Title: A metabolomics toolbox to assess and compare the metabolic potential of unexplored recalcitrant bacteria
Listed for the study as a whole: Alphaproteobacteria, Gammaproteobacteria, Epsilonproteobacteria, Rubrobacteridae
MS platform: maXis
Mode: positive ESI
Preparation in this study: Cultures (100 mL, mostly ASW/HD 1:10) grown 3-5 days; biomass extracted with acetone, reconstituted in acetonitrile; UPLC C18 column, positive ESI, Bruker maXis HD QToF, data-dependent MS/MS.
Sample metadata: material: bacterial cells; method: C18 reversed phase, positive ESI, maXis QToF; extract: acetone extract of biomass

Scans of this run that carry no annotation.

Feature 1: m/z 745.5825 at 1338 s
745.511,2%
745.583,100%
745.968,2%

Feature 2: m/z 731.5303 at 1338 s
729.478,1%
731.530,100%

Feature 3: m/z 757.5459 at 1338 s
419.228,1%
755.508,1%
757.545,100%

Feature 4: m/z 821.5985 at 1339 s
757.546,2%
818.882,2%
819.218,6%
819.553,5%
819.618,3%
819.886,3%
821.600,100%

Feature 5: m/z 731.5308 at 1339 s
419.227,1%
729.476,1%
731.530,100%

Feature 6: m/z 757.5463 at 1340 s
419.227,1%
757.546,100%

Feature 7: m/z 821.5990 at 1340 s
395.354,1%
757.547,2%
786.523,1%
818.882,3%
819.217,7%
819.551,7%
819.617,2%
819.885,4%
821.599,100%

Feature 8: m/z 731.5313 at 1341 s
730.486,1%
730.987,1%
731.531,100%
731.908,1%

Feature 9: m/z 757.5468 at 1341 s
419.225,1%
757.546,100%

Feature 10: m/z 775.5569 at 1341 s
773.519,2%
773.574,1%
775.557,100%

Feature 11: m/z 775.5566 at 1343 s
463.254,1%
775.557,100%

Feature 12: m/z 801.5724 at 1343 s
463.253,1%
801.573,100%

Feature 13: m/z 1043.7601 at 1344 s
727.500,3%
885.595,3%
886.597,2%
899.611,2%
1041.747,49%
1043.762,100%

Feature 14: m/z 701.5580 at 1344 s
701.483,1%
701.557,100%
701.927,1%

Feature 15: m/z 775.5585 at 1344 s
463.254,1%
775.558,100%

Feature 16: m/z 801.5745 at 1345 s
463.253,1%
801.573,100%

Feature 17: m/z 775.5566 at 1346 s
463.253,1%
775.557,100%

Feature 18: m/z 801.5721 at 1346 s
463.252,1%
535.275,1%
799.585,2%
801.574,100%

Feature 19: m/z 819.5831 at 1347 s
507.280,1%
817.546,1%
819.583,100%

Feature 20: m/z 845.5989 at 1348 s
507.279,1%
775.556,1%
776.560,1%
843.600,1%
845.599,100%

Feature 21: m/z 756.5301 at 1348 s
687.470,1%
754.554,2%
756.531,100%

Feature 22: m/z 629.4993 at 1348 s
627.409,2%
627.911,1%
629.499,100%

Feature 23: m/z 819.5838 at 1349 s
507.280,1%
819.584,100%

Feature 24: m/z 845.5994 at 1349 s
507.279,1%
845.599,100%

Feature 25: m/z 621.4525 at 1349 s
211.096,4%
313.184,1%
433.347,2%
553.393,1%
618.938,1%
619.412,4%
619.913,6%
621.452,100%

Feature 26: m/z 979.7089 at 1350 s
845.600,3%
909.655,2%
977.693,52%
979.709,100%

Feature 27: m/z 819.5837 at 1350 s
507.280,1%
819.584,100%

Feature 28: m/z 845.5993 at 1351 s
507.280,1%
845.599,100%

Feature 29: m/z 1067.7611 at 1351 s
771.526,2%
772.529,1%
785.505,2%
786.508,1%
843.547,2%
844.554,1%
857.526,1%
857.562,1%
1065.746,7%
1067.762,100%

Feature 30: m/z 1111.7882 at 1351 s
815.552,4%
816.556,2%
829.532,3%
830.535,2%
887.574,3%
888.577,2%
901.589,1%
1011.699,1%
1109.773,5%
1111.789,100%

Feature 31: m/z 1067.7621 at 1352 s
771.525,3%
772.529,1%
785.506,2%
786.507,1%
843.547,3%
844.551,1%
857.560,1%
967.672,1%
1065.745,4%
1067.762,100%

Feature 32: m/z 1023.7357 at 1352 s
727.499,2%
728.501,1%
741.478,1%
799.519,2%
800.522,1%
813.536,1%
1021.720,5%
1023.736,100%

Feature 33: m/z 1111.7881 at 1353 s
815.553,5%
816.557,2%
829.532,3%
830.535,1%
887.573,3%
888.577,2%
901.589,1%
1011.700,1%
1109.771,3%
1111.789,100%

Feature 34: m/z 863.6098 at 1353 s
551.306,1%
861.576,1%
863.610,100%

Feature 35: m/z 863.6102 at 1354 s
551.306,1%
863.610,100%

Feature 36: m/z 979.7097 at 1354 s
683.472,1%
755.492,1%
756.496,1%
977.693,4%
979.708,100%

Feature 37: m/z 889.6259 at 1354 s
551.306,1%
623.326,1%
889.625,100%

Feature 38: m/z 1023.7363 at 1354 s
727.498,2%
728.501,1%
741.479,1%
799.520,2%
800.522,1%
813.535,1%
889.627,1%
1021.720,4%
1023.736,100%

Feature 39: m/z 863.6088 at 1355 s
551.305,1%
863.609,100%

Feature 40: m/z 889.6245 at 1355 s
551.305,2%
623.327,1%
889.625,100%

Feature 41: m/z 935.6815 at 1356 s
639.447,1%
711.469,1%
864.611,1%
865.615,2%
933.664,5%
935.682,100%

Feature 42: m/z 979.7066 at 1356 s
683.471,1%
697.454,1%
755.494,1%
756.496,1%
977.694,6%
979.708,100%

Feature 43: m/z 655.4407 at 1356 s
305.249,1%
309.280,2%
621.426,1%
655.441,100%

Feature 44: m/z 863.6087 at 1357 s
551.306,2%
863.609,100%

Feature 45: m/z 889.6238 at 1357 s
551.306,1%
623.326,1%
889.625,100%

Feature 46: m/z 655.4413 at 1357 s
245.078,1%
261.222,1%
305.249,1%
309.281,3%
310.285,1%
621.427,1%
621.929,1%
652.947,1%
653.442,1%
655.441,100%

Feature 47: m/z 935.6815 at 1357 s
711.468,1%
865.616,2%
933.654,23%
935.682,100%

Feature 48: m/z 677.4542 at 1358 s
309.281,1%
642.432,1%
643.438,1%
675.468,1%
675.944,1%
677.455,100%

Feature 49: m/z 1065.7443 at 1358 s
771.525,4%
772.529,1%
783.489,2%
784.491,1%
785.506,1%
843.546,3%
844.552,1%
855.509,1%
857.562,1%
1065.746,100%

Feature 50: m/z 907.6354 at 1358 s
595.330,1%
905.599,2%
907.635,100%

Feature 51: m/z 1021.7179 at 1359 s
727.496,2%
728.501,1%
739.463,1%
799.520,3%
800.524,1%
813.537,1%
953.676,1%
954.681,1%
1019.705,1%
1021.719,100%

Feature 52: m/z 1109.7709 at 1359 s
771.525,1%
815.552,6%
816.557,3%
827.517,3%
828.517,1%
829.530,2%
887.573,5%
888.577,2%
901.589,1%
1109.773,100%

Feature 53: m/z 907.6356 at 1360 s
595.332,1%
907.636,100%

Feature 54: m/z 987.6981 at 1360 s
705.443,1%
706.445,1%
777.463,1%
815.551,1%
987.698,100%

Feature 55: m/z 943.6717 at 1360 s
661.415,1%
733.434,1%
943.671,100%

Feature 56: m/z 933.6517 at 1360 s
595.332,1%
667.353,1%
933.654,100%

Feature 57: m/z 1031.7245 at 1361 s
749.467,2%
750.471,1%
821.490,1%
859.576,1%
860.578,1%
1029.690,1%
1031.726,100%

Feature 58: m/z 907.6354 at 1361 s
595.332,2%
596.336,1%
907.637,100%

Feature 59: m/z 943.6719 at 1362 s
661.415,1%
733.436,1%
943.672,100%

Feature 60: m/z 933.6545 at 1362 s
595.332,2%
933.655,100%
